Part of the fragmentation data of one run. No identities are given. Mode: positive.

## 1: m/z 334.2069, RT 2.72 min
Large: [86.1020 / 130.0905]
Small: [70.0709 / 74.0658 / 84.0491 / 84.0863 / 102.0604 / 110.0764 / 112.0807 / 116.0746 / 120.0866 / 131.0907 / 132.0856 / 132.1072 / 136.0803 / 157.1023 / 158.1002 / 159.0808 / 162.0607 / 169.1371 / 173.0973 / 175.1139 / 187.1470 / 197.1335 / 215.1425 / 233.1523 / 243.1368 / 272.1679]

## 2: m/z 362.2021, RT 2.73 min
Large: [86.1022 / 132.1067 / 140.0753 / 185.0955 / 197.1319 / 203.1064 / 243.1374]
Small: [72.0872 / 74.0658 / 84.0501 / 84.0870 / 101.0748 / 102.0602 / 102.0947 / 110.0750 / 120.0845 / 129.1062 / 130.0906 / 136.0816 / 141.0737 / 158.0859 / 159.0815 / 167.0832 / 168.0694 / 178.1376 / 204.1124 / 231.1025 / 283.1326]

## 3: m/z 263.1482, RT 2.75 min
Large: [70.0715 / 120.0853 / 137.0641 / 142.0693 / 170.0633]
Small: [72.0856 / 84.0502 / 84.0851 / 86.1021 / 91.0590 / 103.0601 / 110.0768 / 116.0751 / 118.0681 / 129.1072 / 130.0910 / 132.0840 / 136.0805 / 145.0334 / 147.1171 / 158.0979 / 159.0962 / 167.1002 / 171.0693 / 177.0589 / 188.0739 / 239.1186 / 250.1466]

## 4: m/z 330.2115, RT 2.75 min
Large: [70.0717 / 86.1019 / 110.0760 / 116.0753 / 217.1217 / 282.1841 / 328.1899]
Small: [84.0861 / 102.0602 / 127.0908 / 129.1056 / 130.0894 / 136.0784 / 141.1067 / 142.1286 / 147.1158 / 152.0757 / 152.1114 / 156.0794 / 171.1180 / 173.0958 / 187.1115 / 199.1095 / 218.1249 / 221.0953 / 229.1576 / 254.1651 / 283.1847]

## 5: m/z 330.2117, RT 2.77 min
Large: [70.0713 / 86.1012 / 110.0762 / 217.1214 / 282.1846 / 328.1902]
Small: [72.0869 / 84.0498 / 84.0861 / 95.0661 / 102.0587 / 116.0755 / 120.0846 / 127.0913 / 129.1069 / 130.0900 / 132.1058 / 136.0796 / 147.1163 / 152.0764 / 156.0811 / 169.1009 / 173.0966 / 187.1125 / 218.1254 / 221.0959 / 229.1595 / 283.1846]

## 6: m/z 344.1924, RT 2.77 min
Large: [70.0713 / 136.0799 / 185.0962 / 229.1587 / 239.1428]
Small: [72.0863 / 84.0491 / 84.0872 / 86.1014 / 88.0447 / 110.0763 / 116.0754 / 125.0755 / 129.1062 / 130.0911 / 145.0576 / 147.1174 / 155.0858 / 156.0813 / 167.0847 / 173.0954 / 175.1242 / 183.1537 / 196.0626 / 213.0926 / 228.1359 / 267.1368 / 309.1497]

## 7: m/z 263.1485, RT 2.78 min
Large: [70.0717 / 86.1022 / 110.0764 / 120.0847 / 136.0811 / 137.0638 / 142.0705 / 170.0641 / 188.0740]
Small: [72.0860 / 84.0499 / 84.0860 / 103.0606 / 107.0535 / 116.0768 / 119.0533 / 129.1062 / 130.0916 / 131.0923 / 146.0630 / 147.1158 / 156.0822 / 157.0803 / 167.0971 / 171.0677 / 197.0403 / 250.1461 / 261.1348]

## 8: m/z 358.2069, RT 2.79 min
Large: [70.0711 / 86.1021 / 110.0761 / 116.0751 / 181.1014 / 209.0961 / 229.1588]
Small: [84.0508 / 84.0869 / 127.0902 / 129.1059 / 130.0908 / 132.1062 / 136.0788 / 143.1231 / 147.1174 / 155.0867 / 156.0814 / 173.0947 / 180.1172 / 185.0963 / 187.1110 / 199.1116 / 214.1611 / 227.1053 / 230.1598 / 244.1332 / 245.1153]

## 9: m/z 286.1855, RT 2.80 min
Large: [70.0713 / 84.0858 / 86.1021 / 110.0759 / 116.0746 / 127.0912 / 129.1068 / 136.0797 / 156.0813 / 173.0967 / 181.0536 / 225.0783 / 229.1597]
Small: [72.0874 / 107.0541 / 120.0870 / 130.0695 / 130.0917 / 138.0925 / 147.1163 / 155.0849 / 159.0980 / 174.0964 / 175.1241 / 182.0583 / 214.1016 / 226.0817 / 284.2004]

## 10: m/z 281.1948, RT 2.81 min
Large: [137.0641]
Small: [84.0869 / 86.1021 / 107.0555 / 110.0760 / 120.0857 / 122.0408 / 130.0911 / 136.0796 / 138.0673 / 151.0806 / 156.0813 / 164.0971 / 179.0745 / 181.0538 / 225.0805 / 264.1626]

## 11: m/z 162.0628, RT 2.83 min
Large: [89.0440 / 116.0546 / 134.0644 / 144.0493 / 162.0591]
Small: [79.0595 / 90.0434 / 91.0598 / 95.0554 / 105.0490 / 106.0698 / 107.0547 / 117.0602 / 133.0568 / 145.0520]

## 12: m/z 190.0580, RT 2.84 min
Large: [116.0543 / 134.0643 / 144.0486 / 162.0591]
Small: [79.0599 / 89.0442 / 91.0583 / 92.0542 / 106.0713 / 107.0536 / 115.0605 / 117.0582 / 133.0540 / 145.0544 / 148.0446 / 163.0626 / 170.0647]

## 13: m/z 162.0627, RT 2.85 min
Large: [89.0440 / 116.0543 / 134.0643 / 144.0495 / 162.0592]
Small: [79.0593 / 90.0471 / 91.0596 / 95.0548 / 105.0508 / 106.0699 / 107.0542 / 117.0391 / 117.0595 / 133.0568 / 135.0667 / 145.0524 / 154.0444]

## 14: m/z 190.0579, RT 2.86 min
Large: [116.0544 / 134.0645 / 144.0493 / 162.0594]
Small: [89.0443 / 92.0548 / 106.0700 / 107.0549 / 115.0587 / 117.0586 / 133.0581 / 135.0693 / 145.0519 / 148.0441 / 163.0634]

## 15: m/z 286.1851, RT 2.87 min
Large: [70.0713 / 86.1017 / 127.0911 / 155.0856 / 214.1029]
Small: [84.0860 / 110.0767 / 116.0770 / 128.0913 / 130.0963 / 132.1068 / 137.0633 / 143.1230 / 144.1047 / 147.1208 / 156.0779 / 157.0997 / 159.0955 / 162.0598 / 171.0935 / 173.0939 / 181.0535 / 186.1085 / 220.0302 / 228.0588 / 229.1598 / 238.0418 / 256.0542]

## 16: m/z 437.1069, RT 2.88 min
Large: [230.0460]
Small: [162.0594 / 163.0621 / 190.0537 / 191.0732 / 208.0641 / 229.1586 / 231.0491 / 264.0211 / 282.0320 / 300.0419]

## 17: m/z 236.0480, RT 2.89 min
Large: [162.0598]
Small: [84.0858 / 86.1022 / 107.0553 / 110.0756 / 116.0551 / 120.0847 / 130.0941 / 133.0577 / 134.0635 / 136.0815 / 144.0490 / 146.0635 / 147.1187 / 148.0444 / 161.0532 / 163.0626 / 176.0757 / 178.0524 / 192.0356 / 202.0229 / 205.9902 / 208.0096 / 210.0473 / 217.9931 / 220.0328 / 228.0588 / 233.9899]

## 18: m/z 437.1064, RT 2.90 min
Large: [162.0593 / 230.0461]
Small: [163.0631 / 190.0542 / 191.0744 / 208.0639 / 229.1587 / 231.0488 / 264.0207 / 282.0316 / 283.0365 / 300.0418 / 435.2982]

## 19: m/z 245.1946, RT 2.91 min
Large: [86.1019 / 162.0594]
Small: [69.0764 / 84.0872 / 85.0344 / 87.1059 / 101.0106 / 116.0543 / 120.0856 / 130.0916 / 132.1064 / 134.0653 / 136.0800 / 144.0485 / 147.1163 / 163.0592 / 174.0249 / 188.0400 / 190.0238 / 192.0381 / 202.0206 / 209.1024 / 210.0475 / 218.0135 / 220.0314 / 228.0574 / 236.0285 / 238.0435]

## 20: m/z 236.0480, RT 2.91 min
Large: [162.0591]
Small: [70.0707 / 84.0862 / 86.1021 / 107.0527 / 110.0755 / 116.0533 / 120.0862 / 130.0894 / 133.0584 / 134.0657 / 136.0787 / 144.0485 / 146.0673 / 148.0430 / 160.0421 / 161.0525 / 163.0668 / 178.0537 / 190.0551 / 192.0393 / 202.0202 / 208.0075 / 210.0476 / 219.9711 / 220.0334 / 228.0560 / 233.9939]

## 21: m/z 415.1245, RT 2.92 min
Large: [162.0593 / 208.0646]
Small: [163.0626 / 190.0540 / 191.0561 / 209.0676]

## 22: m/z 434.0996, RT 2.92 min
Large: [162.0592 / 230.0465 / 282.0322]
Small: [86.1014 / 110.0763 / 120.0845 / 129.1065 / 136.0828 / 143.1232 / 163.0626 / 173.1328 / 187.1483 / 190.0551 / 191.0738 / 201.1277 / 208.0643 / 215.1416 / 217.1215 / 225.0786 / 229.1587 / 231.0511 / 238.0416 / 246.0115 / 256.0537 / 264.0217 / 283.0364 / 300.0427]

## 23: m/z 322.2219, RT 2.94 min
Large: [151.1272 / 235.1848 / 276.2105 / 278.2263 / 280.2053]
Small: [84.0870 / 86.1030 / 110.0758 / 120.0858 / 129.1072 / 146.0668 / 150.1208 / 152.1307 / 159.0958 / 162.0564 / 188.0754 / 206.1215 / 219.1896 / 234.2006 / 236.1837 / 236.2168 / 260.2176 / 278.1374 / 279.2310 / 280.1689 / 281.2078 / 305.1918 / 320.2004]

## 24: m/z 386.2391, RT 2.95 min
Large: [86.1027 / 110.0760 / 120.0854 / 136.0812 / 156.0812 / 162.0603 / 217.1225 / 338.2115 / 340.2289 / 384.2150]
Small: [70.0724 / 84.0868 / 95.0656 / 116.0762 / 122.0752 / 129.1070 / 130.0685 / 130.0907 / 143.1231 / 147.1179 / 157.0831 / 171.1191 / 173.0972 / 173.1322 / 229.1587 / 270.0383 / 339.2095 / 341.2274]

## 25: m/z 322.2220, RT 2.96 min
Large: [151.1279 / 235.1845 / 278.2263 / 280.2047]
Small: [84.0867 / 86.1026 / 110.0765 / 120.0868 / 130.0920 / 146.0644 / 152.1310 / 156.0824 / 162.0610 / 188.0730 / 219.1887 / 232.0836 / 234.1998 / 236.1853 / 236.2153 / 260.1235 / 260.2156 / 276.2116 / 277.1333 / 278.1367 / 279.2297 / 280.1702 / 281.2086 / 303.1301]

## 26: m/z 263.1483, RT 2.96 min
Large: [116.0750 / 120.0855 / 145.0328 / 177.0592]
Small: [70.0716 / 84.0864 / 91.0604 / 103.0592 / 104.0611 / 110.0744 / 117.0380 / 121.0881 / 136.0818 / 146.0360 / 149.0643 / 162.0594 / 170.0644 / 175.0905 / 178.0626 / 188.0747 / 221.0598 / 247.0748]

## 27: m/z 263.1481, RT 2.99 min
Large: [120.0854]
Small: [70.0711 / 72.0868 / 91.0595 / 103.0594 / 110.0763 / 116.0754 / 121.0889 / 145.0324 / 149.0634 / 177.0597 / 221.0582]

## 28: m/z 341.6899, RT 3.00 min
Large: [86.1021 / 110.0761 / 162.0594 / 167.0745]
Small: [70.0707 / 84.0860 / 111.0801 / 116.0752 / 120.0855 / 141.1058 / 147.1171 / 155.1242 / 156.0816 / 166.0904 / 176.0604 / 177.0641 / 200.1434 / 221.1041 / 249.1037 / 252.1115 / 253.1000 / 267.1098 / 270.1256 / 280.1572 / 288.1121 / 295.0956 / 306.1222 / 324.1339]

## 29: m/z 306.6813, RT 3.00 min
Large: [86.1016 / 110.0763 / 176.0854 / 221.1063 / 267.1121]
Small: [70.0713 / 72.0879 / 84.0503 / 84.0860 / 116.0760 / 120.0851 / 129.1064 / 130.0914 / 136.0796 / 146.0655 / 156.0824 / 166.0653 / 175.1235 / 183.1177 / 194.0956 / 204.0810 / 205.1714 / 221.0484 / 221.1693 / 239.1173 / 249.1030 / 250.0860 / 264.2098]

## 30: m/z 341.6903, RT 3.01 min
Large: [86.1018 / 110.0762 / 162.0590 / 167.0741]
Small: [70.0717 / 84.0875 / 111.0792 / 116.0758 / 120.0860 / 129.1056 / 130.0917 / 136.0805 / 137.0634 / 141.1069 / 155.1219 / 156.0807 / 163.0624 / 168.0785 / 175.1243 / 207.0913 / 209.0846 / 221.1062 / 249.1004 / 253.0952 / 267.1100 / 280.1552 / 306.1242 / 324.1343]

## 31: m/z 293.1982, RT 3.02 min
Large: [86.1021 / 136.0672 / 162.0459 / 175.1231]
Small: [70.0720 / 84.0492 / 84.0866 / 91.0599 / 110.0764 / 116.0744 / 119.0511 / 120.0848 / 129.1065 / 130.1047 / 150.0820 / 156.1181 / 157.1061 / 158.0968 / 159.0967 / 183.1173 / 183.1535 / 184.1541 / 185.1038 / 199.1856 / 229.1569 / 271.1812 / 272.1794 / 288.2060]

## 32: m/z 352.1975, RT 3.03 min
Large: [70.0718 / 84.0869 / 86.1015 / 110.0758 / 120.0856 / 129.1072 / 136.0798 / 143.1221 / 147.1182 / 165.0593 / 182.0856 / 187.1471 / 248.1429 / 301.1866]
Small: [102.0613 / 115.0918 / 130.0918 / 146.0634 / 155.0851 / 155.1211 / 156.0809 / 171.1159 / 173.1330 / 176.0750 / 204.1393 / 229.1568 / 239.1068 / 249.1303]

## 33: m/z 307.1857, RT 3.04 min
Large: [70.0716 / 110.0760 / 112.0920 / 137.0641]
Small: [71.0747 / 84.0506 / 84.0862 / 86.1022 / 95.0661 / 100.0273 / 116.0755 / 120.0847 / 128.0755 / 129.1063 / 130.0696 / 130.0918 / 136.0807 / 136.1163 / 146.0309 / 146.0647 / 150.0607 / 156.0820 / 157.0831 / 170.1013 / 175.1230 / 203.0391 / 221.0495 / 221.1095]

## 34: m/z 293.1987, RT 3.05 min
Large: [70.0713 / 86.1019 / 129.1059 / 136.0669 / 158.0960 / 162.0456 / 175.1230 / 183.1533 / 288.2076]
Small: [72.0863 / 84.0503 / 84.0872 / 110.0760 / 116.0760 / 120.0859 / 130.0984 / 137.0688 / 146.0637 / 147.0495 / 156.1180 / 157.1030 / 159.0993 / 175.0438 / 183.1172 / 199.1834 / 207.0710 / 229.1586 / 271.1790]

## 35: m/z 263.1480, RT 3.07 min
Large: [120.0855]
Small: [70.0714 / 93.0755 / 103.0592 / 110.0755 / 116.0754 / 121.0887]

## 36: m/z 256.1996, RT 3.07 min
Large: [220.1732 / 238.1838]
Small: [79.0588 / 84.0863 / 93.0751 / 94.0701 / 96.0856 / 108.0857 / 109.0942 / 110.1011 / 120.0851 / 122.1013 / 124.1167 / 180.1439 / 192.1782 / 198.1529 / 202.1643 / 218.1588 / 221.1765 / 225.0584 / 236.1675 / 239.1883]

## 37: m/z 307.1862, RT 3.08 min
Large: [70.0717 / 110.0749 / 112.0918 / 137.0649]
Small: [71.0753 / 72.0854 / 84.0501 / 84.0863 / 86.1011 / 114.0593 / 116.0742 / 120.0858 / 128.0757 / 129.1051 / 130.0925 / 136.0804 / 142.0731 / 146.0332 / 147.1164 / 156.0811 / 158.0969 / 159.0960 / 170.1008 / 175.1228 / 188.0727 / 201.1264 / 222.0930 / 305.1592]

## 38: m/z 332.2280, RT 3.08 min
Large: [132.0493 / 173.1327 / 244.1114 / 330.1225]
Small: [70.0708 / 72.0873 / 74.0662 / 84.0499 / 84.0868 / 86.1015 / 101.0762 / 105.0623 / 110.0761 / 120.0848 / 128.1116 / 129.1076 / 133.0545 / 137.0527 / 146.0655 / 155.1225 / 159.0941 / 174.1344 / 187.1482 / 188.0748 / 201.1282 / 216.1172 / 245.1136 / 313.0947]

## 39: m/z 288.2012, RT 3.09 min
Large: [72.0866 / 86.1016 / 129.1069 / 143.1229]
Small: [70.0712 / 84.0863 / 110.0756 / 116.0756 / 118.0913 / 120.0852 / 127.0558 / 130.0686 / 130.1091 / 132.1068 / 136.0768 / 144.1260 / 147.1191 / 156.0802 / 157.1021 / 159.0951 / 168.0831 / 170.1007 / 171.1130 / 175.1175 / 189.1268]

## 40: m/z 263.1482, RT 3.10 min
Large: [116.0754 / 120.0854]
Small: [70.0714 / 84.0863 / 103.0590 / 110.0756 / 121.0884]

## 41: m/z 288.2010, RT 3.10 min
Large: [72.0860 / 86.1013 / 110.0773 / 116.0751 / 129.1066 / 143.1226]
Small: [70.0713 / 84.0858 / 118.0912 / 120.0854 / 129.0818 / 130.0704 / 130.0918 / 130.1136 / 132.0853 / 132.1064 / 136.0797 / 144.1228 / 156.0800 / 157.0999 / 159.0968 / 168.0841 / 169.0805 / 170.0633 / 170.1010 / 180.0857 / 210.0964 / 216.1055]

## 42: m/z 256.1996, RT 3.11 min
Large: [220.1732 / 225.0581 / 238.1831]
Small: [79.0599 / 81.0759 / 84.0864 / 91.0584 / 94.0699 / 96.0860 / 105.0752 / 108.0849 / 110.0763 / 110.1012 / 112.1174 / 120.0860 / 122.1019 / 124.1160 / 135.1203 / 180.1405 / 192.1799 / 197.0634 / 198.1528 / 199.0780 / 212.1695 / 218.1232 / 221.1768 / 227.0706 / 239.1869]

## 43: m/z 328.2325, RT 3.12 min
Large: [70.0717 / 86.1021 / 116.0757 / 183.1534 / 215.1429]
Small: [69.0760 / 72.0870 / 84.0863 / 105.0606 / 110.0766 / 120.0850 / 129.1056 / 130.0906 / 132.0485 / 136.0802 / 147.1176 / 156.0830 / 164.0967 / 165.0587 / 169.1375 / 173.1304 / 185.1676 / 187.1496 / 211.1478 / 216.1165 / 216.1469 / 229.1585 / 244.1109]

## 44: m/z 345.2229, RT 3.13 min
Large: [72.0866 / 86.1018 / 141.1075 / 142.0907 / 169.1008 / 187.1120 / 201.1273 / 212.0951]
Small: [84.0489 / 84.0860 / 110.0763 / 116.0762 / 120.0845 / 127.0926 / 129.1060 / 130.0912 / 132.1060 / 146.0650 / 147.1170 / 156.1068 / 166.0909 / 183.1158 / 186.1251 / 188.1133 / 200.1436 / 229.1214 / 246.1523 / 330.1263]

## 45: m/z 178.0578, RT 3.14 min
Large: [132.0485]
Small: [77.0444 / 91.0590 / 92.0535 / 104.0539 / 105.0489 / 108.0500 / 110.0660 / 120.0847 / 128.0538 / 130.0686 / 133.0521 / 136.0425 / 150.0594 / 160.0427]

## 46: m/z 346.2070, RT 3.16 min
Large: [72.0865 / 84.0856 / 86.1019 / 130.0911 / 132.1056 / 142.0900 / 155.1226 / 187.1120 / 201.1273 / 204.1790 / 267.2086]
Small: [96.0856 / 110.0756 / 120.0855 / 129.1067 / 138.1328 / 141.1068 / 147.1174 / 156.1060 / 166.0910 / 169.1001 / 175.1227 / 183.1167 / 203.1239 / 212.0959 / 215.1049 / 247.1303 / 328.1678]

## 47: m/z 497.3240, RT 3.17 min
Large: [120.0851 / 147.0487 / 351.2769 / 362.2477 / 377.2563 / 378.2600]
Small: [70.0707 / 84.0862 / 86.1018 / 110.0757 / 112.1163 / 116.0750 / 129.1074 / 129.1420 / 136.0807 / 155.1237 / 169.1360 / 173.1304 / 183.1526 / 187.1118 / 197.1318 / 201.1268 / 204.1056 / 215.1430 / 277.1961 / 303.1743 / 348.2297 / 360.2285]

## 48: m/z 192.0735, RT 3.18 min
Large: [128.0542 / 146.0645]
Small: [91.0586 / 118.0700 / 129.0549 / 132.0490 / 147.0676]

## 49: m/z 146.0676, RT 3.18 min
Large: [128.0542 / 129.0510 / 146.0643]
Small: [75.0292 / 77.0440 / 91.0592 / 95.0521 / 101.0438 / 105.0488 / 117.0625 / 118.0698 / 119.0531 / 130.0459]

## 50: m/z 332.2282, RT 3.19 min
Large: [72.0867 / 86.1022 / 123.0487 / 173.1318 / 185.1703 / 187.1494 / 233.1540]
Small: [70.0703 / 74.0662 / 84.0861 / 110.0754 / 116.0755 / 120.0862 / 128.1121 / 132.1069 / 136.0816 / 143.1212 / 146.0653 / 149.0645 / 158.0989 / 161.0632 / 175.0795 / 175.1231 / 197.1342 / 201.1278 / 215.1423 / 261.1351 / 289.2046]

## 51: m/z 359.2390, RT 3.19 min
Large: [70.0712 / 72.0871 / 84.0503 / 86.1020 / 102.0606 / 116.0753 / 132.1072 / 183.1177 / 197.1317 / 201.1263 / 229.1205 / 243.1367 / 247.1155]
Small: [84.0861 / 110.0760 / 120.0851 / 127.0902 / 129.1065 / 130.0538 / 143.1224 / 146.0636 / 159.0962 / 175.1206 / 178.0534 / 188.0743 / 194.0889 / 215.1434 / 242.1552]

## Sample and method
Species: Mus musculus
Mass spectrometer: impact
Sample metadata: treatment: uninfected control; extract: 50% methanol; method: LC-MS C18 positive ESI, maXis Impact; infection phase: post; time: day 17 post-infection; latitude and longitude as deposited: 32.84 N, 117.26 W; material: feces; health: healthy
